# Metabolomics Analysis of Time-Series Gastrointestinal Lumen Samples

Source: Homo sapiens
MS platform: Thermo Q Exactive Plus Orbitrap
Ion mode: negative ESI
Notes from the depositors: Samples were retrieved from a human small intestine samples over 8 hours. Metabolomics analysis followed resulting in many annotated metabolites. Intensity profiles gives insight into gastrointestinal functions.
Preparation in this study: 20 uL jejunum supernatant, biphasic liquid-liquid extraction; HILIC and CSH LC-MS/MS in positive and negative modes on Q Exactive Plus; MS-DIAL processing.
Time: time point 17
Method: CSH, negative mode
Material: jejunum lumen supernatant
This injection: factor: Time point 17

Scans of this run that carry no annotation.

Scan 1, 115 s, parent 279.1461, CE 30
Peak ProductMz abundance
1 261.2216 100

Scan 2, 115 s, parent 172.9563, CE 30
Peak ProductMz abundance
1 172.9562 20
2 154.9456 100

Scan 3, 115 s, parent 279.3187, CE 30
Peak ProductMz abundance
1 279.3036 1
2 279.2316 100
3 279.1386 1

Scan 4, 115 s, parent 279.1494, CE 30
Peak ProductMz abundance
1 279.3264 1
2 279.2315 100
3 279.1581 1

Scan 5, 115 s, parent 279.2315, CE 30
Peak ProductMz abundance
1 279.2316 100
2 197.9792 1

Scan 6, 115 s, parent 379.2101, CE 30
Peak ProductMz abundance
1 281.2383 11
2 280.2351 6
3 279.2317 100
4 98.9702 66
5 78.9643 4

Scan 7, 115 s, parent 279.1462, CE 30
Peak ProductMz abundance
1 279.3045 1
2 279.2890 1
3 279.2315 100
4 279.1376 1

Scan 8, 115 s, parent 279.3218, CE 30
Peak ProductMz abundance
1 279.3035 1
2 279.2883 1
3 279.2315 100
4 279.1564 1
5 279.1418 1

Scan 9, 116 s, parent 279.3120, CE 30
Peak ProductMz abundance
1 279.3044 1
2 279.2889 1
3 279.2315 100
4 279.1370 1

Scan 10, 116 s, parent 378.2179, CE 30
Peak ProductMz abundance
1 280.2350 100
2 279.2315 36
3 199.0567 3

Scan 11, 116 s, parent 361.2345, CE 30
Peak ProductMz abundance
1 361.2344 15
2 279.2315 100

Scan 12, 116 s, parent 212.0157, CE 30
Peak ProductMz abundance
1 156.0109 21
2 148.1114 100
3 146.0958 47
4 140.9998 39
5 136.0420 25
6 92.0489 31

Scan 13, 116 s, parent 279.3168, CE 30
Peak ProductMz abundance
1 279.3058 1
2 279.2315 100

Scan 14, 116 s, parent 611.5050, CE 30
Peak ProductMz abundance
1 279.2317 100

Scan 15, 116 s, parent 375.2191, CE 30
Peak ProductMz abundance
1 279.2317 100

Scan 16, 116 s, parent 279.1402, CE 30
Peak ProductMz abundance
1 279.3045 1
2 279.2317 100
3 279.1411 1

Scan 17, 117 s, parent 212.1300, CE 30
Peak ProductMz abundance
1 156.0108 20
2 148.1115 100
3 146.0958 55
4 140.9998 36
5 136.0419 26
6 92.0489 35

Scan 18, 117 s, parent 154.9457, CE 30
Peak ProductMz abundance
1 154.9457 100
2 73.5536 1

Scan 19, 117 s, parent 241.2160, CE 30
Peak ProductMz abundance
1 241.2160 100
2 241.1554 1
3 240.8695 5

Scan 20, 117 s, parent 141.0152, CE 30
Peak ProductMz abundance
1 141.0190 100
2 116.0898 81
3 95.4858 64

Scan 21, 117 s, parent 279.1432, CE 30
Peak ProductMz abundance
1 279.3025 1
2 279.2316 100

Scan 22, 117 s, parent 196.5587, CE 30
Peak ProductMz abundance
1 132.4701 79
2 121.9494 100
3 100.7449 77
4 79.8747 73
5 79.6936 94

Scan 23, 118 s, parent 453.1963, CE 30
Peak ProductMz abundance
1 279.2317 18
2 203.0571 2
3 172.9562 100
4 154.9456 68

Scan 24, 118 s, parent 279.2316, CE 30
Peak ProductMz abundance
1 279.2316 100
2 197.9864 2

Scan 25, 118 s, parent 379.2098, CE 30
Peak ProductMz abundance
1 281.2371 10
2 280.2354 7
3 279.2316 100
4 98.9702 56
5 96.9750 2
6 78.9642 3

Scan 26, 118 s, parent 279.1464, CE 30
Peak ProductMz abundance
1 279.3229 1
2 279.3065 1
3 279.2889 1
4 279.2315 100
5 279.1761 1
6 279.1595 1

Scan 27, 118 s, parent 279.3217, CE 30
Peak ProductMz abundance
1 279.3238 1
2 279.3055 1
3 279.2315 100
4 279.1589 1

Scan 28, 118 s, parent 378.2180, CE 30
Peak ProductMz abundance
1 280.2356 100
2 279.2316 29
3 199.4821 6
4 199.4628 3
5 91.6106 2
6 84.0852 2
7 83.4201 3

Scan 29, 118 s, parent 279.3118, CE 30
Peak ProductMz abundance
1 279.3265 1
2 279.2316 100
3 279.1574 1

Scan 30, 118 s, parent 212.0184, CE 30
Peak ProductMz abundance
1 156.0108 24
2 148.1115 100
3 146.0958 48
4 140.9998 31
5 136.0420 22
6 92.0488 27
